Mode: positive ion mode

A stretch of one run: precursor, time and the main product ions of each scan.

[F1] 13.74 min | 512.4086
**vs [>60%]** 327.201 226.951
**s [25-60%]** 242.927 227.959
**m [5-25%]** 327.044 512.416 203.071 414.973 292.863 198.959 361.084 218.916 216.922 225.047 243.238 330.815 381.793 378.901 308.890 352.903 243.229 408.783 489.821 200.972 393.139 435.878 206.912 222.939

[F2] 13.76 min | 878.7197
**vs [>60%]** 878.731
**m [5-25%]** 597.488 575.506 621.485 599.505 576.507 226.951 622.492 598.487 577.513
**w [<5%]** 600.515 875.787 263.237 303.231 601.509 575.566 874.785 598.550 578.513 601.538 621.553 602.516

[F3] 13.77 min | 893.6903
**vs [>60%]** 893.704
**m [5-25%]** 226.953
**w [<5%]** 430.918 226.969 362.921 387.985 407.023 267.935 294.928 361.046 486.901 352.893 760.825 516.989 624.868 362.936 225.055 355.076 430.938 690.922 200.950 250.186 334.935 490.907 539.002 365.105

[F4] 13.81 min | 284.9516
**vs [>60%]** 199.047 225.131 247.142 283.181
**s [25-60%]** 231.146 197.104 213.161 225.079 240.231 201.124 242.099 251.182 283.163 196.930 229.146 283.273 218.928 228.919 231.176 283.093 245.124 199.030 271.034
**m [5-25%]** 233.287 241.212 265.233

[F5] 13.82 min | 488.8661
**vs [>60%]** 226.951 216.920
**s [25-60%]** 200.951 227.957 225.050
**m [5-25%]** 216.938 336.920 220.938 300.892 282.891 288.956 359.232 456.250 199.155 306.874 232.920 226.082 311.026 289.160 435.812 328.927 352.310 401.272 232.909 446.949 463.769 256.920 288.926

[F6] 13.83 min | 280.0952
**vs [>60%]** 201.046 280.098
**s [25-60%]** 219.060
**m [5-25%]** 202.048 250.176 203.073 250.188 196.996 212.960 233.086 209.082 203.100 225.049 245.136 197.023 218.152 236.033 263.203 196.061 198.989 221.080 221.939
**w [<5%]** 207.194 235.204 220.041 250.917 233.159 263.109

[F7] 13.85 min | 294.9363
**vs [>60%]** 226.954
**s [25-60%]** 225.056 203.072 226.939
**m [5-25%]** 226.055 223.131 204.076 226.084 226.994 205.075 225.024 227.913 235.246 266.084 225.102 236.163 217.160 293.243 279.227 226.151 240.950 205.184 220.003 282.977
**w [<5%]** 198.968 224.148 218.935 252.245

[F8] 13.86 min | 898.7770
**vs [>60%]** 601.520
**s [25-60%]** 599.504 226.950 898.783 602.523 600.500
**m [5-25%]** 263.239 895.707 362.924 265.258 896.720 226.967 264.234 601.562 603.535 600.545 894.704 247.246 245.225 896.697 430.931 895.745 881.760 319.259
**w [<5%]** 232.904 200.948 337.270 602.493

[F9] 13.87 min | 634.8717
**vs [>60%]** 226.953 362.928
**s [25-60%]** 430.914
**m [5-25%]** 225.053 226.981 232.893 225.074 216.923 413.267 200.949 361.033 362.970 227.953 498.904 242.932 391.941 497.004 288.926 306.892 566.887 254.890 294.948 471.940 361.021
**w [<5%]** 294.936 362.027 226.058 210.980

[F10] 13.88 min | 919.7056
**vs [>60%]** 919.713 226.950
**m [5-25%]** 362.929 216.923 198.957 430.920 294.944 242.925 492.874 226.981 439.917 281.904
**w [<5%]** 446.885 554.896 442.866 225.058 827.443 586.247 629.008 602.942 404.915 877.717 538.260 602.833 871.765 337.019 649.770 342.916

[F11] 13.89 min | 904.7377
**vs [>60%]** 904.746
**s [25-60%]** 226.953
**m [5-25%]** 623.500 601.520 602.522 362.930 599.511 621.485 770.857 622.489 566.890 430.911 624.498 200.952
**w [<5%]** 216.927 294.931 902.752 624.517 264.237 225.053 242.924 901.814 416.867 361.023 267.924 284.954 603.532 623.608

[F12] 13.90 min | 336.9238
**vs [>60%]** 245.118
**s [25-60%]** 225.045 253.872 317.348 225.075 267.099 208.219 225.911 270.940
**m [5-25%]** 277.861 233.096 300.194 231.076 263.126 268.254 311.080 220.878 270.983 275.152 319.088 200.953 222.896 256.977 236.895 254.893 208.878 213.922 275.096

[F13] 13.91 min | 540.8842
**vs [>60%]** 336.926 226.950 200.953
**s [25-60%]** 267.101
**m [5-25%]** 327.190 327.204 216.930 268.944 225.053 311.037 339.040 407.026 246.956 245.119 335.029 481.832 303.803 227.953 362.989 284.958 404.910 268.989 236.914 404.945 447.011 523.422 345.047 358.935

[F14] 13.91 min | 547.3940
**vs [>60%]** 305.139
**s [25-60%]** 226.950
**m [5-25%]** 306.142 323.151 225.049 323.097 272.945 323.166 312.805 284.960 288.925 361.031 324.156
**w [<5%]** 294.942 245.107 284.964 346.905 398.839 225.062 198.957 267.099 285.806 336.807 470.984 309.007 243.945 362.926 394.958

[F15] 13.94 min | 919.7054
**vs [>60%]** 919.715 226.951
**m [5-25%]** 362.925 242.923 430.915 294.937 216.923 363.921 424.901
**w [<5%]** 228.959 288.917 498.911 443.909 698.792 352.900 600.757 225.081 225.054 284.957 667.179 554.843 614.799 871.494 243.942 268.963 511.745 649.138 700.876

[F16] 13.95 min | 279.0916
**vs [>60%]** 279.091
**m [5-25%]** 201.048 219.061
**w [<5%]** 235.173 195.100 245.141 249.184 250.224 248.016 277.164 223.859 239.162 277.223 205.097 277.241 211.130 204.015 205.016 241.209 238.070 218.041 201.765 222.067 214.067 201.248 220.059 215.020

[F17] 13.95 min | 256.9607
**vs [>60%]** 239.148
**s [25-60%]** 213.063 215.076 225.077 196.108 196.192 199.058 200.922 219.105 204.956 215.171 223.090 196.091 241.119 225.100 242.800
**m [5-25%]** 242.853 226.063 226.135

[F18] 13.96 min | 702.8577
**vs [>60%]** 226.952 430.913
**s [25-60%]** 225.052 362.924 498.901
**m [5-25%]** 225.069 430.967 256.961 294.939 634.870 566.899 575.775 272.937 306.892
**w [<5%]** 306.917 446.977 200.957 568.902 361.027 370.871 246.953 284.958 472.892 497.015 220.929 431.916 446.888 567.895

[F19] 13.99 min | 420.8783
**vs [>60%]** 216.923 226.957
**s [25-60%]** 218.921 225.056
**m [5-25%]** 217.007 217.040 226.936 239.150 220.948 274.995 251.903 403.382 252.966 276.113 419.302 265.258 355.055 199.127 294.114 232.918 240.119 262.975 259.050 419.362 241.157 284.994 301.128 308.902

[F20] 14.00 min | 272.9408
**vs [>60%]** 225.056
**s [25-60%]** 226.055 197.132 203.074 206.047 257.244
**m [5-25%]** 196.087 271.021 199.173 238.159 215.182 202.078 237.182 212.103 257.266 219.177 236.203 205.064 196.134 229.114 201.089

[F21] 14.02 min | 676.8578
**vs [>60%]** 226.951
**s [25-60%]** 200.953 404.919 225.055 336.930 472.898 430.915
**m [5-25%]** 495.264 472.909 379.027 540.881 663.443 337.938 407.018 551.328 242.922 288.923 556.862 311.038 451.033 295.922 405.928 403.014 462.945 259.940 216.930 416.336 512.892

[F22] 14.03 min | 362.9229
**vs [>60%]** 226.952
**s [25-60%]** 225.054
**m [5-25%]** 194.988 218.870 226.985 227.038 300.735 247.891 281.917 310.886 227.054 229.863 271.901 205.165 221.941 227.973 229.195 361.330 219.046 232.909 236.968 294.876 229.850 230.864 248.935 203.085 218.106 227.957

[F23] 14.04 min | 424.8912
**vs [>60%]** 245.119
**m [5-25%]** 203.072 246.122 288.922 220.934 239.147
**w [<5%]** 239.164 218.922

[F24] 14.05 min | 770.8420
**vs [>60%]** 226.953
**m [5-25%]** 225.050 362.930 498.896 430.911 242.928 566.883 288.923 226.987 634.879 226.982
**w [<5%]** 450.998 270.972 227.049 498.920 499.909 517.076 292.926 361.040 524.475 294.944

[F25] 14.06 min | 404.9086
**vs [>60%]** 200.952
**s [25-60%]** 216.923 195.126 267.100 200.973
**m [5-25%]** 339.036 201.964 288.914 295.896 322.944 198.038 242.919 253.938 320.289 249.914 345.247 267.928 259.109 311.188 230.197 251.167 209.126 360.321 403.228 224.934 305.864 231.218 268.096

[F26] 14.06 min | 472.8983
**vs [>60%]** 200.953
**s [25-60%]** 226.952
**m [5-25%]** 225.058 270.974 288.921 336.917 216.928 294.913 426.807 413.267 208.882 355.024 470.332
**w [<5%]** 226.052 406.845 226.916 253.175 345.079 379.038 426.006 194.933 199.024 267.091 306.874 350.996 437.367 220.946 227.966

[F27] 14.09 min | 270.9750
**vs [>60%]** 225.052
**s [25-60%]** 256.273 252.165 203.065 239.143 233.180 250.937 258.102 237.145 269.247 235.124
**m [5-25%]** 213.031 200.966 213.123 215.139 205.049 225.077 249.893 200.129 203.078 269.185 216.070 251.179 209.015 254.128 233.949 243.182

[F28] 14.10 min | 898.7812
**vs [>60%]** 226.952
**m [5-25%]** 430.920 898.778 601.512 216.923 362.921 288.928 599.498 294.940 218.923 602.540 362.945 353.916 361.027 242.921 200.966 599.547 266.951 284.959 414.912 452.845 352.893
**w [<5%]** 227.004 429.955 488.864 828.802 367.023 424.903

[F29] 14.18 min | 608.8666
**vs [>60%]** 226.952 336.928 404.909
**s [25-60%]** 472.905 200.953
**m [5-25%]** 336.958 257.246 225.049 361.020 225.061 362.879 363.025 536.932 472.884 591.598 268.944 403.073 362.918 489.027 230.926 293.044 220.935 482.986 267.099 540.884 216.918 265.042 242.925

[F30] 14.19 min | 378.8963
**vs [>60%]** 252.949 195.123
**s [25-60%]** 226.890 267.096 208.878 218.861 218.870 216.923 283.145 337.987 237.074 197.872 250.079 230.860
**m [5-25%]** 198.083 214.883 243.932 249.905 278.928 259.146 268.103 319.961 263.004 312.088 195.140 263.864 376.316 209.877

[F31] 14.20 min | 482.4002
**vs [>60%]** 283.176 226.951
**s [25-60%]** 387.989 288.931 278.892
**m [5-25%]** 200.950 280.890 227.006 225.054 293.049 284.176 324.974 473.285 283.215 480.267 345.039 284.196 380.805 479.426 225.065 407.797 226.980 266.954 381.803 420.887 220.130 346.896 418.958

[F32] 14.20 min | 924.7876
**vs [>60%]** 226.951
**s [25-60%]** 627.532
**m [5-25%]** 362.924 263.237 294.939 628.533 599.498 242.924 628.581 291.271 600.508 378.912 362.941 601.518 420.883
**w [<5%]** 599.516 264.242 288.923 306.858 263.278 198.949 336.018 629.599 272.941 534.886 403.081 605.989 739.982

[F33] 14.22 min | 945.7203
**vs [>60%]** 226.952
**m [5-25%]** 945.726 362.925 430.919 361.035 404.904 200.958 227.954 336.931 267.923 242.925 437.187 420.881 226.056 198.958 848.810 288.918 225.056 294.918 466.882 610.887 668.906
**w [<5%]** 443.895 450.998 873.501 839.984 288.905 354.895

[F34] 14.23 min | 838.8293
**vs [>60%]** 226.950
**m [5-25%]** 702.865 362.924 566.893 430.925 242.925 498.903 566.884 430.900 566.899
**w [<5%]** 361.025 634.871 564.992 294.944 770.854 459.821 216.919 374.974 702.790 605.866 442.869 225.056 702.894

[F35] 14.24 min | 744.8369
**vs [>60%]** 226.953
**s [25-60%]** 200.954 608.881 362.921
**m [5-25%]** 472.903 226.971 227.002 540.887 216.928 242.924 382.999 270.980 336.918 288.924 497.003 404.916 387.990 354.896 225.055 336.934 220.936 284.995 430.914 310.924 294.958 361.032 394.930 217.041

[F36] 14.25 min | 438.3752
**vs [>60%]** 239.151
**m [5-25%]** 226.955 301.211 300.894 304.896 232.911 325.016 310.928 304.914 316.209 422.377 302.298 369.026 218.923 421.361 304.968 342.969 244.909 197.018 345.099 395.029 398.087 245.947 319.140 326.973 332.865 354.994 381.334

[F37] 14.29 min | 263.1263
**vs [>60%]** 203.071
**s [25-60%]** 231.030 204.074
**m [5-25%]** 205.097 216.099 201.137 209.155 233.084 205.158 205.084 232.033 212.888
**w [<5%]** 199.860 203.002 203.102 252.939 261.237 203.231 205.931

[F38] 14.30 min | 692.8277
**vs [>60%]** 226.953
**s [25-60%]** 216.923 226.967 430.911
**m [5-25%]** 430.918 225.052 288.921 362.924 200.953 395.006 420.892 469.329 404.908 557.882 556.852 422.880 556.870 198.957 267.099 293.036 286.923 566.889 352.889 217.081 515.752 522.887 372.940 420.953

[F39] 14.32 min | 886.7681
**vs [>60%]** 226.951 589.524
**s [25-60%]** 599.500
**m [5-25%]** 590.511 601.506 590.521 263.239 600.502 590.541 591.521 218.923 430.913 253.250 599.575 272.977 267.921 532.814 288.922 294.940 398.823 566.888 488.889 227.954 590.579 681.895 245.232 638.875 680.120

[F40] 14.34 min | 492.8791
**vs [>60%]** 288.924
**s [25-60%]** 288.940 220.936 361.037 226.948
**m [5-25%]** 356.910 284.951 327.014 225.061 284.947 466.005 293.036 218.919 394.993 283.177 225.051 312.884 289.922 437.991 241.045 262.972 322.152 236.874 265.058 357.152 435.362 450.812 491.348

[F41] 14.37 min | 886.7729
**vs [>60%]** 589.519
**s [25-60%]** 886.785 226.951 599.502 590.524
**m [5-25%]** 263.239 600.509 327.289 362.926 253.257 245.225 430.914 601.516 591.539 356.914 387.986
**w [<5%]** 599.550 226.978 336.926 294.919 265.242 589.571 634.881 869.750 337.281 593.541 218.915 225.042

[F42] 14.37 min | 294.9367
**vs [>60%]** 225.056
**s [25-60%]** 203.069 226.948 227.053
**m [5-25%]** 203.080 261.198 293.222 226.989 248.877 217.113 226.976 262.114 201.076 241.150 264.287 261.294 226.063 221.012 248.040 261.247 198.122 238.136 275.094 238.885 263.285 199.030 256.933 277.238

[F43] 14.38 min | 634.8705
**vs [>60%]** 226.952
**s [25-60%]** 362.927 430.913
**m [5-25%]** 225.052 498.892 361.027 226.975 198.956 294.944 398.826 432.906
**w [<5%]** 397.862 268.902 362.950 413.267 457.885 206.914 384.868 430.847 362.989 225.083 267.099 430.959 267.926 592.873 496.988 320.980 432.922

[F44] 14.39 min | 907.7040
**vs [>60%]** 907.713 226.950
**m [5-25%]** 362.918 430.909 770.849 225.048 362.935 306.889 226.973 288.929 336.928 320.963 431.911 444.901 216.916 225.074 776.539 373.926 428.848 430.859
**w [<5%]** 227.958 242.917 561.796 567.875 352.897 711.399 285.031 273.937

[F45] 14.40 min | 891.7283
**vs [>60%]** 226.953
**s [25-60%]** 621.485 611.502 589.514 589.531 888.793
**m [5-25%]** 430.905 362.924 362.930 591.526 600.503 498.902 622.482 590.525 622.504 288.926 612.512 498.885 887.847 363.931 599.531 889.801 887.796 621.510 200.954 430.854 556.843 601.519

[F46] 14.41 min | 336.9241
**vs [>60%]** 225.053
**s [25-60%]** 225.067 245.117 245.124
**m [5-25%]** 199.880 335.203 253.884 293.041 207.906 335.237 256.884 236.881 253.867 257.090 270.968 210.914 305.206 222.215 282.987 246.115 246.968 303.305 263.270 202.148 203.893 205.070 236.940 252.949

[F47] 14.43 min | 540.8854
**vs [>60%]** 336.925
**s [25-60%]** 200.955 226.949 327.202 225.054
**m [5-25%]** 404.911 267.101 216.924 362.916 288.923 330.842 270.977 268.939 227.953 270.991 362.897 302.883 497.000 267.118 472.900 398.832 471.029 247.035 352.902 379.025 335.029 405.931 257.235

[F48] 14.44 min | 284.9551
**vs [>60%]** 245.118 283.205 223.113
**s [25-60%]** 268.133 205.066 239.188 251.188 269.195 273.056 227.130 250.142 194.948 246.125 249.114 244.913 256.989 196.089 225.056 283.219 259.153 282.856
**m [5-25%]** 205.081 226.100 250.178 253.197 222.215 248.315

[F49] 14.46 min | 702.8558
**vs [>60%]** 226.951 430.916
**s [25-60%]** 362.928
**m [5-25%]** 498.900 225.054 227.952 242.922 431.922 566.891 294.957 634.882 447.903 200.982 307.038 499.902
**w [<5%]** 431.000 413.891 569.381 206.900 418.982 265.928 376.919 498.949 362.961 228.956 432.922 444.860 320.006

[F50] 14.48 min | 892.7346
**vs [>60%]** 226.953 892.743
**m [5-25%]** 611.503 362.919 288.919 430.914 361.032 599.505 621.474 256.965 613.507 599.540 216.924 498.914 564.807 198.958 352.894 546.933 689.912 592.536
**w [<5%]** 270.972 596.937 200.956 242.922 589.501 589.523 225.061 351.042

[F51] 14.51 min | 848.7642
**vs [>60%]** 575.504 226.951
**s [25-60%]** 848.761 551.505 848.771
**m [5-25%]** 576.514 576.491 576.496 552.502 430.907 577.496 263.240 578.520 242.927 288.941 239.239 362.935 227.956 288.923
**w [<5%]** 551.470 557.865 319.254 577.524 603.955 226.990 404.908 313.277 634.987
